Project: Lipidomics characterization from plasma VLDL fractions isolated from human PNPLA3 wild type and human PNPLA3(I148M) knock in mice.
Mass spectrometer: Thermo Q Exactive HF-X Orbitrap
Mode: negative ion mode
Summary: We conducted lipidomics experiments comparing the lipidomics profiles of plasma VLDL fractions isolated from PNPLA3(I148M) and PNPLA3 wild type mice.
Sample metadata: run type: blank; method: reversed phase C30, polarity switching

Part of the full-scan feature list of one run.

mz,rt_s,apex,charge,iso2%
224.8033,182,3.9e4,-,-
492.8558,183,8.8e4,-,-
534.9305,183,5.2e4,-,-
250.1591,184,6.1e4,-,-
393.9433,184,5.8e4,-,-
357.9047,184,5.4e4,-,-
247.7959,184,5.3e4,-,-
200.9189,184,3.2e4,-,-
508.8935,185,9.6e4,-,-
642.8070,185,5.8e4,-,-
362.9414,186,5.4e4,-,-
588.8349,186,5.0e4,-,-
371.1189,187,5.3e4,-,-
440.8890,187,3.9e4,-,-
556.8706,188,5.1e4,-,-
251.0916,188,4.7e4,-,-
249.0099,189,1.1e5,-,-
582.9080,189,4.9e4,-,-
244.0550,189,4.1e4,-,-
339.2004,189,7.9e4,-,-
426.8864,189,4.5e4,-,-
349.8733,189,4.4e4,-,-
576.8834,189,4.2e4,-,-
312.9201,189,3.9e4,-,-
610.8425,190,6.1e4,-,-
248.8262,190,5.6e4,-,-
652.8281,190,5.5e4,-,-
503.9071,190,5.5e4,-,-
249.9638,190,5.4e4,-,-
339.9044,191,1.3e5,-,-
582.8820,191,3.6e4,-,-
204.9564,192,3.9e4,-,-
249.1165,193,7.5e4,-,-
201.0988,193,3.9e4,-,-
460.8919,195,4.6e4,-,-
243.0602,195,3.2e4,-,-
224.9161,196,8.4e4,-,-
486.9518,197,5.4e4,-,-
294.9538,197,5.4e4,-,-
249.0101,198,8.1e4,-,-
248.9324,198,5.7e4,-,-
272.8986,198,5.6e4,-,-
638.8122,198,4.3e4,-,-
844.9474,198,4.2e4,-,-
430.0095,199,5.7e4,-,-
202.9179,199,3.7e4,-,-
335.8914,199,6.1e4,-,-
582.9087,202,6.2e4,-,-
642.8068,203,5.6e4,-,-
251.0916,203,4.6e4,-,-
224.8033,204,4.4e4,-,-
301.5260,204,4.0e4,-,-
262.9894,205,6.9e4,-,-
456.8979,206,6.8e4,-,-
486.9522,206,5.1e4,-,-
534.9313,206,5.0e4,-,-
576.8828,206,4.6e4,-,-
312.9196,206,4.0e4,-,-
239.9028,207,5.0e4,-,-
356.8885,207,5.6e4,-,-
392.8194,207,3.9e4,-,-
244.0554,208,5.2e4,-,-
658.8191,209,4.5e4,-,-
504.8782,209,4.3e4,-,-
616.8703,210,6.0e4,-,-
242.1765,211,6.0e4,-,-
452.9232,212,7.3e4,-,-
285.9092,212,5.3e4,-,-
638.8125,212,4.8e4,-,-
552.9423,215,8.1e4,-,-
550.9448,215,7.2e4,-,-
490.8587,215,5.7e4,-,-
540.9235,215,5.4e4,-,-
460.8919,215,5.0e4,-,-
245.9888,215,4.6e4,-,-
572.8228,215,4.5e4,-,-
316.9610,215,4.3e4,-,-
602.8542,216,4.6e4,-,-
222.8976,216,4.3e4,-,-
204.9564,216,4.3e4,-,-
372.9017,216,3.9e4,-,-
224.9154,218,9.4e4,-,-
249.9636,218,5.9e4,-,-
212.9873,218,3.7e4,-,-
350.2705,219,1.5e5,-,-
371.1186,219,5.4e4,-,-
574.8196,219,4.9e4,-,-
554.9389,219,4.3e4,-,-
393.9433,221,6.8e4,-,-
480.9605,221,5.9e4,-,-
470.9130,221,4.7e4,-,-
588.8354,221,4.6e4,-,-
540.9239,221,4.2e4,-,-
249.1174,222,7.5e4,-,-
236.9298,223,1.3e5,-,-
227.9062,223,5.7e4,-,-
426.8859,223,5.0e4,-,-
357.9045,223,4.9e4,-,-
658.8201,224,6.5e4,-,-
312.9198,224,4.7e4,-,-
249.9639,224,4.6e4,-,-
248.7297,225,9.6e4,-,-
249.2140,225,6.9e4,-,-
349.8735,225,5.1e4,-,-
522.9101,226,6.1e4,-,-
542.8527,226,5.6e4,-,-
610.8425,226,5.5e4,-,-
356.8886,226,5.2e4,-,-
494.8525,226,5.0e4,-,-
243.0603,226,4.3e4,-,-
285.9090,227,7.6e4,-,-
642.8069,227,6.5e4,-,-
212.9105,227,6.5e4,-,-
573.8912,227,4.6e4,-,-
224.8033,227,4.3e4,-,-
652.8283,228,6.8e4,-,-
347.8758,228,5.6e4,-,-
590.8974,229,5.4e4,-,-
440.8891,229,4.6e4,-,-
582.8814,230,6.2e4,-,-
335.8914,230,5.4e4,-,-
301.5261,230,4.5e4,-,-
362.9415,231,5.9e4,-,-
248.8288,232,8.5e4,-,-
415.9253,232,4.6e4,-,-
294.9538,233,6.3e4,-,-
229.0080,233,6.1e4,-,-
371.1191,234,5.8e4,-,-
571.8641,234,4.4e4,-,-
250.1592,235,7.6e4,-,-
249.1164,235,7.6e4,-,-
249.9638,235,6.5e4,-,-
470.9129,235,5.2e4,-,-
616.8692,235,5.0e4,-,-
312.9199,235,4.2e4,-,-
223.7976,235,3.9e4,-,-
247.7958,236,6.7e4,-,-
414.9848,236,5.5e4,-,-
204.9563,236,5.1e4,-,-
304.9143,237,6.7e4,-,-
571.8920,237,3.7e4,-,-
249.0099,239,1.2e5,-,-
249.9633,239,5.9e4,-,-
602.8534,240,4.6e4,-,-
490.8582,241,5.7e4,-,-
634.8812,241,5.1e4,-,-
392.8197,241,3.6e4,-,-
460.8915,242,4.7e4,-,-
452.9231,243,5.7e4,-,-
393.9430,243,4.9e4,-,-
353.9546,244,7.6e4,-,-
346.9971,244,6.6e4,-,-
362.9415,244,5.9e4,-,-
239.9028,244,5.8e4,-,-
316.0962,245,5.0e4,-,-
371.1191,245,4.5e4,-,-
472.9118,246,6.0e4,-,-
249.9640,247,6.5e4,-,-
204.9564,247,5.1e4,-,-
301.5263,248,4.1e4,-,-
251.0916,249,6.1e4,-,-
530.9338,249,3.1e4,-,-
357.9047,251,5.3e4,-,-
248.9316,251,4.9e4,-,-
616.8698,251,3.9e4,-,-
224.9149,251,1.0e5,-,-
452.9229,251,5.1e4,-,-
230.0415,252,4.7e4,-,-
250.9805,254,5.8e4,-,-
201.0988,256,4.7e4,-,-
642.8067,257,6.2e4,-,-
576.8826,258,6.3e4,-,-
248.8278,259,7.6e4,-,-
634.8815,259,4.8e4,-,-
212.9789,260,6.7e4,-,-
249.9639,260,6.0e4,-,-
506.8721,260,5.4e4,-,-
492.8743,260,4.3e4,-,-
534.8668,260,3.8e4,-,-
460.8918,260,6.0e4,-,-
548.9481,260,4.3e4,-,-
362.9413,261,7.4e4,-,-
304.9142,261,6.7e4,-,-
542.8533,261,5.6e4,-,-
588.8348,262,8.2e4,-,-
548.8828,262,5.6e4,-,-
652.8287,263,8.3e4,-,-
490.8584,263,6.8e4,-,-
590.8980,263,5.9e4,-,-
294.9535,263,5.9e4,-,-
414.9849,263,4.7e4,-,-
347.8758,263,4.3e4,-,-
335.8916,264,7.1e4,-,-
247.7959,265,6.8e4,-,-
334.0263,265,6.5e4,-,-
440.8896,265,3.8e4,-,-
249.0142,266,6.2e4,-,-
212.9648,267,6.4e4,-,-
362.8760,267,5.5e4,-,-
249.9639,268,5.4e4,-,-
312.9192,268,4.4e4,-,-
634.8806,268,5.6e4,-,-
244.1138,268,3.6e4,-,-
638.8122,269,5.7e4,-,-
212.9789,269,4.3e4,-,-
230.0414,269,4.2e4,-,-
616.8701,270,7.8e4,-,-
415.9250,270,5.5e4,-,-
353.9546,271,5.9e4,-,-
844.9473,272,5.8e4,-,-
224.9176,273,1.1e5,-,-
642.8067,273,6.0e4,-,-
326.2702,274,7.7e4,-,-
243.0606,274,4.6e4,-,-
544.8467,275,4.1e4,-,-
640.8100,276,7.7e4,-,-
251.0916,276,5.7e4,-,-
201.0987,276,5.0e4,-,-
346.9973,276,7.4e4,-,-
472.9106,276,6.0e4,-,-
582.8816,276,5.5e4,-,-
393.9436,276,4.4e4,-,-
554.9378,276,4.2e4,-,-
658.8197,277,6.4e4,-,-
371.1188,277,6.0e4,-,-
249.9633,277,6.0e4,-,-
576.8819,277,5.5e4,-,-
584.8403,277,5.4e4,-,-
248.7302,278,8.3e4,-,-
249.1169,278,8.3e4,-,-
621.8675,278,6.3e4,-,-
250.1590,278,5.8e4,-,-
452.9229,279,7.0e4,-,-
362.9412,279,5.8e4,-,-
335.8914,279,4.3e4,-,-
248.8309,280,9.9e4,-,-
249.9637,280,7.1e4,-,-
247.7960,280,6.7e4,-,-
504.8781,281,4.2e4,-,-
239.9027,282,1.2e5,-,-
212.8815,282,1.1e5,-,-
273.0340,282,1.1e5,-,-
424.8885,282,1.0e5,-,-
225.9080,282,6.4e4,-,-
242.1764,282,5.7e4,-,-
467.9482,283,4.9e4,-,-
508.8692,283,4.7e4,-,-
212.9789,284,5.8e4,-,-
399.9598,284,4.5e4,-,-
470.9126,284,6.2e4,-,-
212.9648,284,6.0e4,-,-
548.8828,285,4.8e4,-,-
249.1198,286,6.0e4,-,-
503.9068,286,5.3e4,-,-
279.0096,286,4.5e4,-,-
225.9079,288,6.0e4,-,-
210.8838,289,1.3e5,-,-
232.9318,289,9.0e4,-,-
424.8885,289,7.9e4,-,-
334.0264,289,6.1e4,-,-
392.8196,289,5.1e4,-,-
243.0604,289,4.8e4,-,-
480.9610,291,7.5e4,-,-
492.8558,291,7.3e4,-,-
460.8916,291,5.0e4,-,-
248.8289,292,8.8e4,-,-
466.9446,292,7.8e4,-,-
247.7959,292,7.6e4,-,-
245.9889,292,5.5e4,-,-
201.0988,292,4.6e4,-,-
244.0554,293,7.9e4,-,-
272.0508,293,5.8e4,-,-
494.8528,293,6.6e4,-,-
638.8125,293,6.1e4,-,-
249.0090,294,1.5e5,-,-
230.9559,294,8.7e4,-,-
335.8917,294,6.2e4,-,-
582.8824,294,5.4e4,-,-
607.8517,294,4.2e4,-,-
353.9545,295,6.0e4,3,-
399.9602,295,4.9e4,-,-
372.9020,295,4.3e4,-,-
590.8977,296,6.0e4,-,-
440.8890,296,5.5e4,-,-
574.8173,296,5.5e4,-,-
249.2138,296,5.3e4,-,-
844.9480,296,4.4e4,-,-
249.9641,298,4.7e4,-,-
584.8405,298,4.0e4,-,-
588.8348,300,7.8e4,-,-
349.8734,300,3.7e4,-,-
301.5251,301,4.8e4,-,-
316.9608,301,4.3e4,-,-
224.9152,302,1.2e5,-,-
688.7874,302,5.2e4,-,-
570.8250,302,4.8e4,-,-
658.8198,304,7.9e4,-,-
492.8561,304,6.1e4,-,-
542.8530,305,7.4e4,-,-
250.1592,305,7.3e4,-,-
393.9432,305,7.1e4,-,-
242.1764,306,6.1e4,-,-
573.8911,306,5.6e4,-,-
548.8822,306,5.0e4,-,-
602.8534,308,7.4e4,-,-
251.0916,309,6.9e4,-,-
554.9390,309,4.7e4,-,-
634.8807,309,7.6e4,-,-
424.8884,309,5.3e4,-,-
272.0509,309,5.1e4,-,-
472.9110,310,6.4e4,-,-
548.9479,310,4.2e4,-,-
231.0482,311,4.3e4,-,-
452.9229,312,7.8e4,-,-
534.9311,312,6.8e4,-,-
346.9972,313,9.9e4,-,-
632.8829,313,5.4e4,-,-
480.9607,313,5.1e4,-,-
212.9649,313,5.0e4,-,-
506.8718,314,8.5e4,-,-
294.9539,314,6.3e4,-,-
587.9061,316,5.2e4,-,-
312.9192,317,9.1e4,-,-
249.2139,317,4.8e4,-,-
207.8366,318,1.5e5,-,-
424.8885,318,1.1e5,-,-
362.8759,318,8.6e4,-,-
225.9080,318,8.1e4,-,-
200.9189,318,3.6e4,-,-
210.8838,319,1.6e5,-,-
243.0606,319,5.0e4,-,-
582.8827,320,4.8e4,-,-
212.9789,320,4.8e4,-,-
590.8329,320,4.6e4,-,-
636.8780,320,4.6e4,-,-
600.9197,320,3.7e4,-,-
486.9519,321,6.4e4,-,-
212.9648,321,6.3e4,-,-
556.8712,322,7.3e4,-,-
227.0280,323,6.8e4,-,-
576.8829,323,4.9e4,-,-
242.1765,324,8.6e4,-,-
634.8806,324,6.9e4,-,-
357.9045,324,5.7e4,-,-
229.0081,325,6.1e4,-,-
250.9807,326,1.5e5,-,-
299.9188,326,1.5e5,-,-
257.9395,326,1.0e5,-,-
365.8848,326,5.7e4,-,-
492.8560,328,7.2e4,-,-
393.9429,328,4.8e4,-,-
249.9635,329,6.6e4,-,-
230.0415,329,5.9e4,-,-
590.8323,331,5.8e4,-,-
490.8586,332,6.0e4,-,-
347.8759,333,6.6e4,-,-
212.9789,333,4.1e4,-,-
548.8828,334,7.1e4,-,-
212.8817,334,6.5e4,-,-
584.8405,334,6.3e4,-,-
586.8377,335,9.3e4,-,-
587.9056,335,5.9e4,-,-
249.0103,336,1.3e5,-,-
249.9641,336,6.4e4,-,-
590.8976,336,6.6e4,-,-
540.9238,336,6.5e4,-,-
602.8533,337,5.5e4,-,-
566.8931,337,5.3e4,-,-
576.8820,337,4.8e4,-,-
486.9519,338,6.0e4,-,-
588.8350,339,7.9e4,-,-
508.8931,339,7.5e4,-,-
582.8823,339,5.1e4,-,-
472.9119,339,4.7e4,-,-
353.9548,340,9.4e4,-,-
372.9016,340,7.1e4,-,-
219.0983,340,7.0e4,-,-
844.9471,340,5.8e4,-,-
212.9879,340,4.5e4,-,-
414.9849,342,4.8e4,-,-
325.9557,342,4.3e4,-,-
460.8920,344,5.7e4,-,-
506.8721,344,5.0e4,-,-
244.1138,344,4.7e4,-,-
573.8907,344,4.6e4,-,-
224.9119,345,9.2e4,-,-
440.8895,345,5.8e4,-,-
430.0089,345,5.1e4,-,-
532.9306,345,4.6e4,-,-
688.7878,345,4.1e4,-,-
610.8424,347,9.1e4,-,-
470.9128,347,4.4e4,-,-
224.9155,347,1.3e5,-,-
616.8695,347,8.1e4,-,-
285.9092,347,5.6e4,-,-
415.9249,347,5.1e4,-,-
452.9231,348,6.2e4,-,-
362.9412,349,9.0e4,-,-
212.9789,349,5.7e4,-,-
582.8814,349,5.6e4,-,-
